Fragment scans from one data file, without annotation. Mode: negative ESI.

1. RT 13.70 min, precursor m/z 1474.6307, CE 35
1005.4393,9 1006.4430,5 1307.5433,3 1348.6118,9 1349.6134,3 1370.5978,3 1414.5637,2 1427.6169,10 1428.6115,5 1429.6075,5 1431.5889,5 1432.5802,10 1433.5806,6 1445.6274,100 1446.6293,76 1447.6310,26 1448.6304,6 1449.5992,10 1450.5934,10 1451.5905,5

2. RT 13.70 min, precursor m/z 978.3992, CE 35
577.2387,3 695.1888,3 833.3769,3 918.3775,63 919.3806,24 930.3788,9 948.3886,100 949.3909,30 960.3904,3

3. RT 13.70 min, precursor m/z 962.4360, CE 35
433.2071,2 561.2652,34 562.2682,5 573.2652,12 591.2758,13 603.2757,6 618.2402,3 621.2861,4 902.4129,15 903.4155,5 914.4130,15 915.4160,4 932.4234,100 933.4260,25 944.4233,21 945.4261,5

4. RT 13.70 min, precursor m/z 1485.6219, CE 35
926.4524,2 1005.4380,7 1006.4437,12 1007.4451,3 1294.4960,4 1312.5110,6 1313.5079,3 1330.5325,4 1353.5865,9 1354.5847,3 1371.5956,16 1414.5768,3 1415.5695,9 1421.5846,2 1432.5879,26 1433.5811,30 1434.5780,9 1449.5970,16 1450.6001,85 1451.5941,52 1452.5916,10 1463.6370,21 1464.6403,22 1465.6440,11 1467.6101,26 1468.6123,100 1469.6104,32

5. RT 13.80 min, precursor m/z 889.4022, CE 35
485.2362,4 583.2380,2 749.3543,3 749.8581,3 758.3594,4 758.8635,5 767.3646,3 789.8526,3 798.3553,4 798.8585,4 807.3632,3 827.8737,3 837.3800,2 856.3858,2 862.3845,9 862.8861,10 863.3856,5 865.8911,4 871.3898,100 871.8910,88 872.3918,41 872.8927,3 880.3951,42 880.8961,15

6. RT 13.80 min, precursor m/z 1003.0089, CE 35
740.8532,21 741.3542,15 741.8552,7 784.4330,10 784.9332,9 793.4391,7 793.9405,7 799.4382,19 799.9393,18 800.4395,7 808.4446,7 863.9600,8 875.4751,13 876.4772,7 978.9954,25 979.4923,56 979.9916,46 980.4917,23 984.9957,12 985.4917,30 985.9915,24 986.4911,10 988.0005,92 988.5018,100 989.0030,48 989.5038,12 994.0003,9 994.4959,11

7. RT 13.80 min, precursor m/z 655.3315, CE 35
426.2352,15 427.2385,2 480.2453,3 524.2354,34 525.2387,4 619.3089,3 637.3193,100 638.3224,17

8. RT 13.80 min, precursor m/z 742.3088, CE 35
443.1523,3 655.2525,2 655.7515,2 675.7886,4 676.2904,3 684.7933,10 685.2948,6 701.2799,2 706.7784,6 707.2789,7 707.7794,3 709.2912,4 709.7890,5 710.2869,3 712.2920,2 715.2911,7 715.7846,31 716.2848,25 716.7854,11 718.2961,5 718.7965,5 724.2965,69 724.7930,100 725.2920,59 725.7904,14 733.3014,66 733.8021,22 734.3007,3

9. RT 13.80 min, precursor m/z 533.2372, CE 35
176.0718,2 183.0781,2 192.0669,15 193.0620,4 202.0512,7 250.1207,3 305.1618,6 312.1671,4 330.1784,70 331.1813,5 349.1519,15 396.8904,3 396.9754,4 403.1622,14 420.1888,7 464.9629,6 478.7827,5 515.2255,100 516.2291,18

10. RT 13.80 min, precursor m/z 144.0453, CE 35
75.0086,6 83.0502,12 98.9385,3 99.0447,3 99.9453,6 100.0763,4 100.9335,100 101.0605,6 102.0559,11 126.0553,6

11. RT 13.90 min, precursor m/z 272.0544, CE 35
204.0664,100 205.0700,9 226.0484,61 227.0519,5 243.0926,4 245.1083,3 255.0926,4

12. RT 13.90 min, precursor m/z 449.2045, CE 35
357.1456,4 431.1931,100 432.1964,18

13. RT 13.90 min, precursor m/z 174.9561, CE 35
146.9610,100

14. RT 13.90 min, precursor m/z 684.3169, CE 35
275.1034,5 493.2888,19 494.2912,5 666.3051,7 666.8057,6 675.3097,100 675.8111,52 676.3117,10

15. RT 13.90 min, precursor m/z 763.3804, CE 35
382.2206,4 504.7539,3 553.7542,3 640.3178,2 696.8607,2 705.8650,3 706.3667,2 736.3635,3 736.8557,22 737.3563,19 737.8571,7 745.3684,86 745.8646,100 746.3638,50 746.8620,11 754.3727,36 754.8732,14

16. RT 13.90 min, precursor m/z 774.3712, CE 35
382.2204,5 515.7445,4 564.7455,4 565.2468,2 706.8229,3 716.8547,4 717.3573,3 747.8453,15 748.3465,14 748.8483,7 756.3585,54 756.8542,100 757.3535,61 757.8533,20 765.3636,69 765.8647,25 766.3638,3

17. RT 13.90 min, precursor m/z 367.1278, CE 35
154.0616,5 222.0742,3 231.9671,10 255.1500,2 299.1397,38 299.1967,3 300.1430,5 321.1216,100 321.1792,3 322.1249,12 323.1371,16

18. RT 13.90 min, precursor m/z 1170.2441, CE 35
496.2879,4 540.3144,6 673.2296,100 674.2327,27 675.2349,7 1071.5903,11 1072.0909,14 1072.5909,9 1088.0742,4 1088.5823,12 1089.0837,14 1089.5857,9 1094.1042,5 1097.6080,5 1116.2303,6 1116.5634,4 1128.6282,10 1129.1312,15 1129.6298,11 1130.5658,6 1146.1229,6 1148.0850,25 1148.5861,35 1149.0873,26 1149.5873,12 1155.9010,7 1159.6475,21 1160.6499,13

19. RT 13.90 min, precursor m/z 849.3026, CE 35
467.1500,6 501.1760,7 531.1853,21 558.1957,17 566.2245,15 588.2066,79 589.2094,18 606.2171,9 699.2363,5 700.2698,6 717.2489,51 718.2530,12 735.2577,10 744.2595,26 745.2597,8 762.2703,29 763.2747,7 787.3015,23 788.3040,7 801.2797,11 802.2715,11 814.2670,8 815.2537,7 819.2915,83 820.2932,26 831.2918,100 832.2805,70 833.2792,15

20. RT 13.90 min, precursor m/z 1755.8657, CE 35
673.2296,44 674.2334,10 1071.5885,5 1072.0920,5 1097.6100,5 1128.6312,5 1148.0834,6 1148.5826,6 1159.6471,47 1160.6500,31 1161.6525,8 1320.7391,5 1342.2483,7 1657.8595,7 1658.3606,8 1671.3584,6 1675.8488,5 1678.3639,9 1678.8654,15 1679.3678,59 1679.8695,100 1680.3704,76 1680.8711,36 1695.3608,6 1696.3606,35 1696.8632,47 1697.3636,40 1697.8645,20

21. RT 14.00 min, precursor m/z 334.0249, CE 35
204.0661,3 247.0874,6 273.1031,4 288.0189,100 289.0222,10 289.0983,4 289.9044,3 291.1137,6 317.0933,3

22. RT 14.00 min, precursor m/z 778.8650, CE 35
651.3103,3 681.3209,6 739.8482,4 740.3493,4 745.8465,3 746.3406,15 746.8415,13 747.3418,5 752.3410,4 752.8411,3 754.8525,50 755.3537,41 755.8548,17 760.8529,16 761.3456,77 761.8464,55 762.3469,20 763.8578,5 764.3591,3 769.8575,100 770.3586,41 770.8593,5

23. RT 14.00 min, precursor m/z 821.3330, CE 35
389.1464,4 518.1885,3 621.2152,3 638.2423,4 656.2526,3 706.3043,15 707.3080,3 768.2833,4 769.2726,3 785.3099,8 786.2943,56 787.2967,14 803.3206,100 804.3142,34 805.3073,4

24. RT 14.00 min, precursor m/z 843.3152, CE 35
435.1491,5 540.1704,8 643.1975,4 660.2228,5 678.2348,8 728.2862,33 729.2884,5 791.2522,3 807.2925,4 808.2759,62 809.2782,15 825.3022,100 826.2926,43 827.2880,5

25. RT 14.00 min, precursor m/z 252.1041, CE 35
218.1159,100 219.1195,11

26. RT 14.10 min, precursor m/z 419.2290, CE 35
137.0603,5 145.0503,43 149.0965,2 161.0967,11 205.0863,11 229.1076,19 241.1080,4 259.1184,100 260.1216,9 271.1186,9 282.9575,14 289.1290,68 290.1329,9 330.8465,3 350.9443,16 351.8962,3 376.2597,3 383.2066,6 401.2174,52 402.2208,8

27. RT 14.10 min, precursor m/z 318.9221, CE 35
172.9915,100 173.9956,5 174.9571,2 238.9264,3 274.8821,10 274.9025,3 274.9190,4 278.9063,2

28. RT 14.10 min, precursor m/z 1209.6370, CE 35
488.2715,4 539.2828,8 551.2821,5 569.2931,27 570.2951,5 581.2919,8 599.3035,49 600.3055,6 738.3668,6 789.3784,7 896.4386,6 1034.5543,4 1048.5344,4 1078.5444,16 1137.6056,7 1161.6154,25 1162.6095,22 1167.6146,39 1168.6200,16 1173.6128,8 1174.6010,14 1175.5995,5 1179.6255,100 1180.6274,48 1191.6259,57 1192.6143,66 1193.6085,5 1193.6150,5

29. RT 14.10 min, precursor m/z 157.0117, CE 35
89.0242,100

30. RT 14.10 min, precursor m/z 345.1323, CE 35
197.1156,13 208.9533,3 218.9816,2 276.9406,11 277.1441,100 278.1475,10 299.2086,3

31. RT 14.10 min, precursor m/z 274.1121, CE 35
196.1342,19 197.1376,2 240.1240,100 241.1275,10

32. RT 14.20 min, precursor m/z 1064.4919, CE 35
441.1259,2 622.3560,19 623.3587,3 702.3457,10 703.3479,3 720.3555,5 737.3824,6 816.4247,21 834.4354,72 835.4385,14 914.4238,3 931.4516,24 932.4389,24 933.4396,4 949.4620,100 950.4656,19 1011.4408,3 1028.4661,11 1029.4532,23 1030.4559,3 1046.4780,67 1047.4744,18

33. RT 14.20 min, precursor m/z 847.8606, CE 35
673.8026,5 704.7928,10 705.2939,7 713.7966,22 714.2982,15 714.7991,5 748.8240,4 757.8290,17 758.3304,13 758.8329,4 766.8332,4 767.3343,4 769.8281,20 770.3306,20 770.8305,8 778.8338,100 779.3353,84 779.8359,32 784.8336,5 787.8390,55 788.3403,45 788.8417,17 793.8385,12 794.3390,9 794.8406,4 829.8496,35 830.3508,25 830.8532,10

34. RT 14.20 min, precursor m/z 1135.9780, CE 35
1026.4048,8 1027.4075,5 1060.9312,8 1067.9397,10 1068.4432,13 1074.4373,7 1082.9445,33 1083.4460,41 1083.9470,25 1089.9508,13 1090.4552,7 1090.9537,9 1091.9495,25 1092.4514,32 1092.9514,17 1096.4521,12 1096.9519,7 1098.9587,12 1099.4576,16 1099.9586,9 1104.9569,52 1105.4586,62 1105.9600,30 1106.4594,9 1113.9628,93 1114.4641,100 1114.9661,46 1115.4648,14

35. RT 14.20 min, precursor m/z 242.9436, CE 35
174.9560,100 175.9592,3

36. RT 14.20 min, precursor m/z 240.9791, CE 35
172.9912,100 173.9948,5

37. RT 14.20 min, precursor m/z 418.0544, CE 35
338.0964,100 339.0995,17 399.1673,3

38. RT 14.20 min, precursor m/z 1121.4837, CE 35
712.3662,10 730.3783,15 827.3621,4 828.3763,4 845.3714,5 911.4143,2 1021.4638,3 1039.4725,31 1040.4777,8 1057.4836,30 1058.4891,5 1085.4611,10 1103.4706,100 1104.4755,17

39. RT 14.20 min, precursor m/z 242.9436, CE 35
173.9946,4 174.9561,100 174.9869,4 175.9593,3 196.0378,22 197.0413,2 214.0185,13 215.0213,2 224.0324,3 227.0351,3

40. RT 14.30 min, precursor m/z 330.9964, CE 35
194.9241,2 218.9823,9 234.9326,4 263.0084,100 264.0117,5 286.9158,4 302.8438,7

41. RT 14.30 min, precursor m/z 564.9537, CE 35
172.9917,3 368.9719,100 369.9750,9 496.8810,3

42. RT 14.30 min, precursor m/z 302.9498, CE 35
172.9913,100 173.9949,4 180.9124,5 222.9923,15 256.9437,17

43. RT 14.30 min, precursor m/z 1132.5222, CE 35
726.3659,4 760.3537,3 790.3651,12 901.3928,3 919.4054,7 963.4802,8 980.5014,3 1027.4783,7 1038.5099,18 1039.5106,5 1045.4844,8 1050.5089,15 1051.5010,6 1068.5197,100 1069.5240,21 1084.4974,4 1096.4950,2 1102.5084,52 1103.5092,10 1114.5072,41 1115.4999,3 1115.5052,3 1117.4974,6

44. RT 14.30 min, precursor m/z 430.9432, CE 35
172.9914,9 308.9056,5 350.9854,100 351.9887,13 362.9049,4 384.9367,59 385.9397,7

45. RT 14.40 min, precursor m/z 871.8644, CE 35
283.1413,10 380.1574,7 397.1841,18 490.2167,8 494.2003,11 609.2268,13 663.7612,24 664.2623,16 672.2733,6 672.7698,9 681.2797,5 738.2690,4 839.3460,5 841.8453,7 842.3462,7 845.3430,4 847.8513,19 848.3521,18 848.8529,6 850.8508,4 853.8512,100 854.3503,98 854.8493,41 856.8560,6 857.3573,5 862.8561,76 863.3571,43 863.8582,6

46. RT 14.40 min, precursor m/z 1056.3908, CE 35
566.2245,3 695.2661,3 793.2683,3 810.2938,4 827.3210,4 907.3100,12 1020.3676,3 1021.3562,6 1038.3785,100 1039.3801,34

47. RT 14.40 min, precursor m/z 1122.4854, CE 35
414.1629,15 432.1733,14 1059.4713,11 1059.9684,11 1068.4690,16 1068.9709,17 1072.4655,17 1072.9685,15 1081.4780,66 1081.9791,71 1082.4786,45 1082.9733,15 1090.4825,94 1090.9843,100 1091.4786,76 1091.9707,41 1092.4670,18 1098.4716,27 1098.9727,27 1099.4736,15 1100.4686,29 1100.9705,30 1101.4705,18 1104.4716,32 1104.9720,36 1105.4723,12 1107.4763,13 1107.9784,14

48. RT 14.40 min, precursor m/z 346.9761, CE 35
172.9912,100 173.9947,4 180.9123,30 224.9385,8 252.9335,8 256.9437,20 267.0185,91 268.0219,7 274.9541,4 278.9150,6 278.9380,4 300.9184,2 300.9698,63 301.9730,4 328.8686,2

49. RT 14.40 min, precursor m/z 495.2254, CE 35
427.8578,2 465.2136,100 466.2168,23 477.2137,3

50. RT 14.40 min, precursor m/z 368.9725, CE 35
172.9913,100 173.9949,4

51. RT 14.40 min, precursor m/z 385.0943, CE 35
172.9911,100 173.9946,4 325.0724,5 367.0829,24 368.0864,2
